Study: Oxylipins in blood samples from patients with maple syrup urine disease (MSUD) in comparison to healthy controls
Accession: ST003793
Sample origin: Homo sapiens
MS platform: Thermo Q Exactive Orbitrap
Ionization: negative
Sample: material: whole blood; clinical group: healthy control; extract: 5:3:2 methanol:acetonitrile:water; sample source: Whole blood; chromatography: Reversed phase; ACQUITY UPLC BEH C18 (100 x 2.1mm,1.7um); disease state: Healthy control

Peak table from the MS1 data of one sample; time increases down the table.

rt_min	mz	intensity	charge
0.06	136.963	6.8e4	-
0.08	107.060	5.4e4	-
0.09	277.131	5.3e4	-
0.11	200.880	5.3e4	-
0.13	262.131	5.5e4	-
0.15	227.140	5.7e4	-
0.16	317.864	5.6e4	-
0.20	104.024	5.3e4	-
0.25	177.103	5.6e4	-
0.25	228.089	5.3e4	-
0.26	107.060	6.0e4	-
0.26	205.098	5.5e4	-
0.26	231.099	5.3e4	-
0.27	114.074	5.6e4	-
0.27	237.124	5.3e4	-
0.31	547.957	7.5e4	-
0.31	100.932	5.7e4	-
0.31	127.058	5.9e4	-
0.31	200.880	5.5e4	-
0.31	132.980	5.4e4	-
0.31	355.066	5.3e4	-
0.32	248.961	5.4e4	-
0.33	156.915	5.8e4	-
0.34	524.939	5.7e4	-
0.34	153.077	5.7e4	-
0.34	207.077	5.5e4	-
0.34	246.886	5.3e4	-
0.34	118.058	5.7e4	-
0.35	191.947	5.8e4	-
0.36	118.931	5.7e4	-
0.36	174.066	2.7e5	-
0.36	207.052	7.7e4	-
0.36	143.035	7.3e4	-
0.36	241.084	6.8e4	-
0.36	267.110	6.3e4	-
0.36	154.989	6.1e4	-
0.37	177.077	4.3e5	-
0.37	157.051	4.3e5	-
0.37	160.051	4.3e5	-
0.37	123.019	3.5e5	-
0.37	126.030	3.5e5	-
0.37	155.045	3.4e5	-
0.37	173.046	2.2e5	-
0.37	196.072	2.0e5	-
0.37	181.072	1.3e5	-
0.37	156.040	1.3e5	-
0.37	223.083	1.2e5	-
0.37	226.083	9.0e4	-
0.37	135.038	8.7e4	-
0.37	178.072	8.4e4	-
0.37	112.003	8.3e4	-
0.37	100.003	8.3e4	-
0.37	261.100	7.1e4	-
0.37	240.089	7.0e4	-
0.37	146.054	7.0e4	-
0.37	279.110	6.2e4	-
0.37	227.094	5.7e4	-
0.37	146.982	5.6e4	-
0.37	123.030	5.4e4	-
0.37	149.054	1.2e5	-
0.37	132.867	6.5e4	-
0.38	210.078	7.9e4	-
0.38	262.095	7.1e4	-
0.39	171.067	4.0e5	-
0.39	129.029	2.6e5	-
0.39	216.089	2.3e5	-
0.39	172.062	1.7e5	-
0.39	167.056	1.6e5	-
0.39	142.040	1.4e5	-
0.39	162.030	1.2e5	-
0.39	172.051	1.2e5	-
0.39	135.030	1.2e5	-
0.39	260.115	1.1e5	-
0.39	234.099	1.1e5	-
0.39	102.018	9.7e4	-
0.39	159.030	9.5e4	-
0.39	212.094	9.0e4	-
0.39	158.045	8.4e4	-
0.39	131.043	8.0e4	-
0.39	197.067	8.0e4	-
0.39	109.003	7.5e4	-
0.39	262.131	6.9e4	-
0.39	222.933	5.8e4	-
0.39	271.095	5.4e4	-
0.40	133.051	4.9e5	-
0.40	147.067	4.9e5	-
0.40	189.077	4.8e5	-
0.40	133.040	4.5e5	-
0.40	119.024	4.4e5	-
0.40	178.061	4.1e5	-
0.40	141.029	3.5e5	-
0.40	193.072	3.3e5	-
0.40	205.073	3.1e5	-
0.40	202.073	3.0e5	-
0.40	144.056	2.9e5	-
0.40	116.024	2.8e5	-
0.40	201.078	2.5e5	-
0.40	190.073	2.0e5	-
0.40	149.035	1.9e5	-
0.40	168.041	1.8e5	-
0.40	232.084	1.7e5	-
0.40	228.089	1.6e5	-
0.40	180.041	1.5e5	-
0.40	208.072	1.5e5	-
0.40	135.019	1.5e5	-
0.40	198.078	1.4e5	-
0.40	162.078	1.3e5	-
0.40	231.089	1.2e5	-
0.40	209.068	1.2e5	-
0.40	221.068	1.2e5	-
0.40	156.056	1.2e5	-
0.40	177.041	1.1e5	-
0.40	235.084	1.0e5	-
0.40	183.067	9.7e4	-
0.40	185.056	8.7e4	-
0.40	258.100	8.4e4	-
0.40	217.083	8.3e4	-
0.40	115.014	8.2e4	-
0.40	230.068	7.9e4	-
0.40	186.067	7.8e4	-
0.40	155.990	7.6e4	-
0.40	255.100	7.6e4	-
0.40	195.052	7.5e4	-
0.40	226.073	7.2e4	-
0.40	250.095	6.5e4	-
0.40	169.051	6.5e4	-
0.40	171.040	6.4e4	-
0.40	192.088	6.3e4	-
0.40	233.068	6.0e4	-
0.40	187.062	4.0e5	-
0.40	138.030	3.6e5	-
0.40	150.030	3.4e5	-
0.40	146.035	3.0e5	-
0.40	137.046	2.7e5	-
0.40	182.056	2.4e5	-
0.40	207.088	2.1e5	-
0.40	176.046	2.0e5	-
0.40	194.056	1.9e5	-
0.40	190.062	1.7e5	-
0.40	153.030	1.7e5	-
0.40	170.056	1.6e5	-
0.40	203.057	1.5e5	-
0.40	217.073	1.5e5	-
0.40	167.045	1.4e5	-
0.40	188.057	1.4e5	-
0.40	218.068	1.2e5	-
0.40	220.084	1.2e5	-
0.40	158.035	1.2e5	-
0.40	246.100	1.2e5	-
0.40	126.018	1.1e5	-
0.40	199.062	1.0e5	-
0.40	249.099	1.0e5	-
0.40	206.068	1.0e5	-
0.40	176.057	9.6e4	-
0.40	229.084	8.7e4	-
0.40	243.100	8.7e4	-
0.40	213.078	8.6e4	-
0.40	104.024	8.4e4	-
0.40	200.057	8.0e4	-
0.40	247.084	7.6e4	-
0.40	198.051	7.4e4	-
0.40	272.116	7.3e4	-
0.40	139.014	7.3e4	-
0.40	212.067	7.1e4	-
0.40	117.029	6.3e4	-
0.40	248.079	6.1e4	-
0.40	236.079	6.0e4	-
0.40	153.077	5.6e4	-
0.40	138.038	5.5e4	-
0.40	154.025	5.4e4	-
0.40	183.052	5.4e4	-
0.41	159.040	8.3e4	-
0.41	225.089	7.8e4	-
0.41	214.073	1.6e5	-
0.41	114.950	6.4e4	-
0.41	248.104	5.9e4	-
0.42	204.088	1.4e5	-
0.42	244.084	9.3e4	-
0.42	144.029	6.8e4	-
0.43	115.029	9.7e4	-
0.43	200.067	8.0e4	-
0.43	231.932	5.6e4	-
0.43	191.019	5.5e4	-
0.44	124.014	6.7e4	-
0.44	125.054	5.7e4	-
0.44	230.104	1.4e5	-
0.44	123.038	1.0e5	-
0.44	126.038	6.7e4	-
0.44	253.094	6.6e4	-
0.44	293.126	6.4e4	-
0.45	120.019	2.1e5	-
0.45	132.019	8.6e4	-
0.45	189.041	7.4e4	-
0.45	101.034	7.0e4	-
0.46	225.099	6.4e4	-
0.47	184.072	1.6e5	-
0.47	165.041	1.3e5	-
0.47	147.030	1.1e5	-
0.47	259.120	1.0e5	-
0.47	211.083	6.7e4	-
